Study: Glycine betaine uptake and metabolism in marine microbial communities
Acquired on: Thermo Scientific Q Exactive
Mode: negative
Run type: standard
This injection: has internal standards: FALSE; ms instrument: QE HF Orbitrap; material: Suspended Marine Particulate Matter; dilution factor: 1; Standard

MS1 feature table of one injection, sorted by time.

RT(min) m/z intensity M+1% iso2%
19.88 108.0386 1.3e5 - -
19.90 82.0287 6.3e5 - -
19.90 108.0192 3.5e5 - -
19.90 125.0346 3.5e5 - -
19.90 111.0553 3.0e5 - -
19.90 65.9973 2.9e5 - -
19.90 174.9649 1.5e5 - -
19.90 89.0232 1.1e5 - -
19.92 107.0240 5.2e5 - -
19.92 113.0346 1.6e5 - -
19.92 150.0300 1.6e5 - -
19.93 61.0171 6.8e5 - -
19.95 186.9329 8.5e4 - -
19.96 84.0079 2.3e5 - -
19.96 96.9686 1.3e5 - -
19.99 258.9481 1.2e5 - -
20.01 60.0161 1.4e5 - -
20.02 175.0619 5.3e5 - -
20.02 66.0086 4.7e5 - -
20.02 304.9210 1.4e5 - -
20.02 134.0714 1.3e5 - -
20.04 134.0350 6.8e5 - -
20.04 118.0400 6.7e5 - -
20.04 172.0622 2.5e5 - -
20.04 133.0398 1.9e5 - -
20.06 160.0509 2.6e5 - -
20.06 238.9487 1.6e5 - -
20.06 339.9045 1.5e5 - -
20.06 174.0666 1.5e5 - -
20.09 60.9474 2.6e5 - -
20.09 227.9849 2.2e5 - -
20.09 85.0284 1.6e5 - -
20.09 89.0233 1.4e5 - -
20.10 61.0269 3.6e5 - -
20.10 187.0620 2.8e5 - -
20.10 164.0458 2.5e5 - -
20.10 96.0556 2.3e5 - -
20.10 198.0781 2.0e5 - -
20.10 138.0299 1.9e5 - -
20.10 94.0287 1.7e5 - -
